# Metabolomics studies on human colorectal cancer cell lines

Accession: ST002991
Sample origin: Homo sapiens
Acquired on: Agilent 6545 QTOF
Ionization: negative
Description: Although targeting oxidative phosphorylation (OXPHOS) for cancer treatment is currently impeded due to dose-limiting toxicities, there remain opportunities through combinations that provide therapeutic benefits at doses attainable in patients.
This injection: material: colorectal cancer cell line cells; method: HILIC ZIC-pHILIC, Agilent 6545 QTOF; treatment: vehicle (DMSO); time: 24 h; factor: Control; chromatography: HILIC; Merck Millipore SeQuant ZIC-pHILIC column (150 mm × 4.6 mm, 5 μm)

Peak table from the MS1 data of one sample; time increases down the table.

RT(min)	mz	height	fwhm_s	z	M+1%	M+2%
13.49	135.045	5.5e3	22	-	-	-
13.51	189.033	3.4e3	24	-	-	-
13.51	99.057	2.4e3	37	-	-	-
13.52	122.968	6.1e3	164	-	-	-
13.52	331.001	3.2e3	7	-	-	-
13.52	122.982	3.1e3	204	-	-	-
13.52	411.094	2.4e3	6	-	-	-
13.52	234.954	2.3e3	36	-	-	-
13.52	526.068	2.1e3	58	-	-	-
13.53	311.189	3.1e3	80	-	-	-
13.53	203.084	2.1e3	7	-	-	-
13.54	326.034	4.9e3	9	-	-	-
13.56	594.989	2.1e3	11	-	-	-
13.57	238.127	2.7e3	108	-	-	-
13.58	154.037	4.5e3	182	-	-	-
13.58	180.037	2.7e3	18	-	-	-
13.58	295.002	2.3e3	30	-	-	-
13.60	352.098	9.8e3	98	-	-	-
13.60	420.854	2.2e3	48	-	-	-
13.60	156.949	2.1e3	8	-	-	-
13.61	418.100	4.5e3	8	-	-	-
13.61	143.049	3.6e3	39	-	-	-
13.62	143.035	7.1e3	31	-	-	-
13.62	115.920	6.9e3	198	-	-	-
13.62	99.045	4.2e3	36	-	-	-
13.62	235.972	3.3e3	97	-	-	-
13.62	314.929	2.3e3	72	-	-	-
13.63	96.988	2.5e3	5	-	-	-
13.63	139.998	2.1e3	87	-	-	-
13.64	353.100	2.9e3	80	-	-	-
13.66	174.972	2.7e3	9	-	-	-
13.67	326.050	2.7e3	16	-	-	-
13.72	331.001	3.0e3	9	-	-	-
13.72	603.987	2.6e3	14	-	-	-
13.73	96.981	4.0e3	5	-	-	-
13.74	166.054	9.2e3	220	-	-	-
13.74	166.070	4.7e3	202	-	-	-
13.75	132.923	5.4e3	333	-	-	-
13.76	247.457	2.5e3	6	-	-	-
13.78	1047.905	2.5e3	76	-	-	-
13.79	394.998	4.8e3	3	-	-	-
13.79	189.032	3.8e3	3	-	-	-
13.79	138.942	2.8e3	80	-	-	-
13.79	300.040	2.6e3	31	-	-	-
13.79	189.076	2.5e3	66	-	-	-
13.79	257.936	2.3e3	34	-	-	-
13.79	235.025	2.2e3	16	-	-	-
13.80	313.951	4.0e3	80	-	-	-
13.80	173.082	3.5e3	22	-	-	-
13.80	188.955	2.7e3	111	-	-	-
13.80	310.901	2.4e3	43	-	-	-
13.82	330.979	6.0e3	402	-	-	-
13.83	326.031	4.9e3	22	1	24	-
13.83	562.899	3.3e3	7	-	-	-
13.84	189.035	3.7e3	15	-	-	-
13.87	156.946	2.2e3	24	-	-	-
13.90	430.976	2.3e3	7	-	-	-
13.91	416.112	4.0e3	11	-	-	-
13.92	337.926	5.8e3	19	-	-	-
13.93	331.001	3.0e3	11	-	-	-
13.93	258.940	3.0e3	118	-	-	-
13.93	244.905	2.4e3	97	-	-	-
13.97	105.019	2.5e3	17	-	-	-
13.97	488.962	2.4e3	84	-	-	-
13.98	159.081	5.1e3	22	-	-	-
13.98	373.104	2.1e3	37	-	-	-
13.99	394.997	4.6e3	9	-	-	-
14.00	277.092	2.9e3	19	-	-	-
14.02	120.053	5.2e3	34	-	-	-
14.04	188.939	5.2e3	166	-	-	-
14.04	603.990	2.4e3	4	-	-	-
14.05	149.060	6.3e3	18	-	-	-
14.05	204.913	3.4e3	67	-	-	-
14.05	245.004	2.3e3	57	-	-	-
14.06	255.132	2.7e3	16	-	-	-
14.06	247.455	2.6e3	4	-	-	-
14.07	326.051	2.6e3	11	-	-	-
14.07	261.146	2.4e3	15	-	-	-
14.07	280.903	2.2e3	139	-	-	-
14.08	310.899	2.9e3	20	-	-	-
14.09	344.999	4.1e3	30	-	-	-
14.10	444.996	3.7e3	53	-	-	-
14.11	117.075	6.5e3	18	-	-	-
14.13	156.065	2.4e3	14	-	-	-
14.14	257.935	2.1e3	5	-	-	-
14.15	117.088	3.3e3	17	-	-	-
14.18	205.073	8.3e3	10	1	21	-
14.18	116.928	2.1e3	54	-	-	-
14.19	290.037	3.0e3	22	-	-	-
14.20	177.040	5.5e3	24	-	-	-
14.20	189.032	3.4e3	45	-	-	-
14.22	205.076	7.1e3	11	-	-	-
14.23	177.056	2.9e3	26	-	-	-
14.24	87.009	3.0e3	26	-	-	-
14.24	211.079	2.2e3	24	-	-	-
14.25	560.900	6.3e3	11	-	-	-
14.25	212.023	4.6e3	18	-	-	-
14.25	212.040	2.6e3	14	-	-	-
14.25	156.947	2.1e3	17	-	-	-
14.28	435.105	2.9e3	5	-	-	-
